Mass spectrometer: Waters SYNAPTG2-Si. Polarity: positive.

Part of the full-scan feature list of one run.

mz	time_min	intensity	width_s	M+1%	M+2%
337.201	8.50	4.2e3	21	-	-
279.158	8.50	4.2e3	25	-	-
355.206	8.50	4.0e3	18	-	-
209.116	8.50	3.8e3	26	-	-
247.132	8.50	3.4e3	10	-	-
512.200	8.50	3.4e3	6	-	-
261.142	8.50	2.9e3	5	-	-
437.255	8.50	2.4e3	19	-	-
481.274	8.50	2.4e3	23	-	-
226.124	8.50	2.3e3	5	-	-
319.190	8.50	2.3e3	29	-	-
269.138	8.50	2.2e3	18	-	-
363.219	8.50	2.2e3	27	-	-
315.215	8.50	2.1e3	7	-	-
475.261	8.50	2.1e3	11	-	-
157.100	8.50	2.0e3	21	-	-
499.287	8.50	2.0e3	13	-	-
469.241	8.50	1.9e3	9	-	-
169.121	8.50	1.8e3	8	-	-
589.322	8.50	1.7e3	10	-	-
450.269	8.50	1.6e3	7	-	-
151.074	8.50	1.5e3	12	-	-
195.138	8.52	1.1e4	10	-	-
472.061	8.52	6.0e3	4	-	-
500.380	8.52	4.8e3	5	-	-
151.148	8.52	4.8e3	15	-	-
273.151	8.52	4.7e3	7	-	-
187.148	8.52	4.6e3	22	-	-
145.100	8.52	4.1e3	40	-	-
341.191	8.52	3.9e3	24	-	-
403.177	8.52	3.4e3	9	-	-
451.270	8.52	3.4e3	14	46	-
333.170	8.52	3.3e3	8	-	-
227.167	8.52	3.2e3	12	-	-
456.331	8.52	3.1e3	6	-	-
203.143	8.52	3.0e3	37	-	-
357.190	8.52	2.9e3	61	-	-
467.263	8.52	2.6e3	19	-	-
449.252	8.52	2.6e3	20	-	-
129.069	8.52	2.5e3	52	-	-
515.282	8.52	2.4e3	17	-	-
439.232	8.52	2.2e3	8	-	-
507.291	8.52	2.1e3	15	-	-
415.261	8.52	1.8e3	10	-	-
501.267	8.52	1.8e3	13	-	-
479.259	8.52	1.7e3	12	-	-
313.162	8.52	1.6e3	13	-	-
253.179	8.55	1.1e4	14	-	-
283.190	8.55	5.3e3	14	-	-
349.199	8.55	4.8e3	27	-	-
333.206	8.55	4.2e3	28	-	-
181.122	8.55	3.9e3	24	-	-
236.140	8.55	3.7e3	5	-	-
317.174	8.55	3.6e3	18	-	-
318.300	8.55	3.5e3	16	-	-
345.226	8.55	3.2e3	8	-	-
173.132	8.55	3.1e3	67	-	-
165.127	8.55	2.7e3	48	-	-
441.251	8.55	2.6e3	19	-	-
342.194	8.55	2.4e3	14	-	-
483.261	8.55	2.3e3	27	-	-
411.236	8.55	2.3e3	21	-	-
497.273	8.55	2.0e3	20	-	-
312.190	8.55	1.9e3	8	-	-
443.264	8.55	1.8e3	9	-	-
143.085	8.55	1.8e3	20	-	-
511.286	8.55	1.6e3	7	-	-
375.216	8.55	1.5e3	9	-	-
171.138	8.56	9.2e3	6	-	-
299.186	8.56	8.2e3	8	-	-
351.215	8.56	7.3e3	21	26	-
235.132	8.56	6.1e3	17	-	-
321.207	8.56	3.6e3	22	-	-
196.170	8.56	3.3e3	7	-	-
239.127	8.56	3.1e3	39	-	-
141.069	8.56	2.1e3	34	-	-
147.079	8.56	2.0e3	91	-	-
439.266	8.56	2.0e3	21	-	-
303.196	8.56	2.0e3	21	-	-
417.253	8.56	2.0e3	13	-	-
453.286	8.56	1.6e3	11	-	-
499.251	8.56	1.6e3	9	-	-
367.210	8.58	7.1e3	12	-	-
183.082	8.58	6.3e3	6	-	-
307.190	8.58	5.7e3	23	-	-
323.222	8.58	5.3e3	10	-	-
167.143	8.58	5.2e3	18	-	-
107.049	8.58	5.0e3	12	-	-
147.116	8.58	4.9e3	43	-	-
263.161	8.58	4.5e3	24	-	-
269.174	8.58	4.3e3	23	-	-
249.148	8.58	4.1e3	24	-	-
353.196	8.58	3.8e3	19	-	-
339.217	8.58	3.7e3	15	-	-
435.271	8.58	3.6e3	13	-	-
365.228	8.58	3.6e3	13	-	-
359.237	8.58	3.3e3	15	-	-
305.209	8.58	3.2e3	9	-	-
131.084	8.58	3.1e3	45	-	-
205.158	8.58	2.7e3	25	-	-
399.238	8.58	2.6e3	19	-	-
361.236	8.58	2.6e3	10	-	-
407.242	8.58	2.3e3	22	-	-
421.256	8.58	2.2e3	15	-	-
201.126	8.58	2.0e3	6	-	-
261.147	8.58	2.0e3	11	-	-
459.255	8.58	2.0e3	8	-	-
465.281	8.58	1.9e3	12	-	-
201.163	8.58	1.8e3	19	-	-
467.298	8.58	1.7e3	13	-	-
573.321	8.58	1.6e3	10	-	-
287.158	8.58	1.6e3	4	-	-
331.131	8.60	7.9e3	5	-	-
289.169	8.60	7.5e3	7	-	-
223.169	8.60	7.1e3	21	-	-
281.175	8.60	6.7e3	17	-	-
115.054	8.60	5.0e3	55	-	-
149.059	8.60	5.0e3	9	-	-
327.212	8.60	3.7e3	9	-	-
353.229	8.60	3.5e3	24	-	-
273.202	8.60	2.9e3	13	-	-
217.120	8.60	2.9e3	29	-	-
379.250	8.60	2.8e3	12	-	-
166.086	8.60	2.6e3	4	-	-
489.273	8.60	2.1e3	9	-	-
513.269	8.60	1.9e3	19	-	-
452.281	8.60	1.9e3	11	-	-
373.181	8.60	1.7e3	12	-	-
335.220	8.62	9.0e3	15	25	-
217.161	8.62	7.1e3	8	-	-
311.148	8.62	7.0e3	4	-	-
205.122	8.62	5.7e3	10	-	-
207.138	8.62	5.2e3	23	-	-
393.309	8.62	4.3e3	7	-	-
365.193	8.62	2.7e3	6	-	-
237.111	8.62	2.5e3	40	-	-
256.300	8.62	2.3e3	32	-	-
240.161	8.62	2.2e3	16	-	-
207.100	8.62	1.9e3	19	-	-
469.280	8.62	1.7e3	8	-	-
429.247	8.62	1.6e3	9	-	-
476.328	8.62	1.5e3	11	-	-
135.117	8.63	1.1e4	8	-	-
223.206	8.63	7.4e3	8	-	-
153.126	8.63	7.3e3	10	-	-
149.133	8.63	6.5e3	21	-	-
325.200	8.63	6.4e3	16	-	-
231.138	8.63	4.4e3	17	-	-
261.184	8.63	2.8e3	15	-	-
419.280	8.63	2.2e3	13	-	-
269.138	8.63	1.9e3	20	-	-
437.288	8.63	1.7e3	17	-	-
429.257	8.63	1.5e3	10	-	-
369.185	8.65	7.8e3	4	-	-
237.185	8.65	6.3e3	24	25	-
197.117	8.65	5.4e3	15	-	-
175.112	8.65	5.2e3	23	-	-
454.175	8.65	4.2e3	6	-	-
161.133	8.65	4.1e3	54	-	-
297.208	8.65	4.0e3	7	-	-
258.167	8.65	3.9e3	4	-	-
343.248	8.65	3.7e3	12	-	-
319.225	8.65	3.6e3	16	-	-
275.163	8.65	3.4e3	17	-	-
107.085	8.65	2.6e3	80	-	-
294.210	8.65	2.5e3	11	-	-
137.059	8.65	2.3e3	18	-	-
468.193	8.65	2.1e3	5	-	-
289.215	8.65	2.1e3	26	-	-
423.272	8.65	2.0e3	14	-	-
137.132	8.65	2.0e3	34	-	-
347.181	8.65	1.9e3	7	-	-
297.133	8.65	1.9e3	25	-	-
441.284	8.65	1.7e3	11	-	-
197.154	8.67	7.8e3	11	-	-
179.143	8.67	5.0e3	12	-	-
175.147	8.67	4.8e3	31	-	-
225.185	8.67	4.3e3	23	-	-
189.163	8.67	4.1e3	33	-	-
337.237	8.67	3.9e3	9	-	-
203.107	8.67	3.9e3	7	-	-
447.216	8.67	2.1e3	5	-	-
161.095	8.68	9.3e3	11	-	-
390.249	8.68	9.0e3	5	30	-
291.196	8.68	8.4e3	12	-	-
181.158	8.68	7.2e3	9	-	-
373.223	8.68	5.3e3	4	-	-
395.210	8.68	5.1e3	14	-	-
233.154	8.68	4.5e3	29	-	-
301.234	8.68	4.3e3	15	-	-
369.224	8.68	4.0e3	18	-	-
283.222	8.68	3.9e3	8	-	-
313.236	8.68	3.8e3	14	-	-
299.162	8.68	3.3e3	6	-	-
466.178	8.68	3.1e3	5	-	-
393.260	8.68	3.0e3	15	-	-
427.268	8.68	2.6e3	13	-	-
399.246	8.68	2.6e3	7	-	-
341.196	8.68	2.4e3	24	-	-
441.242	8.68	2.3e3	13	-	-
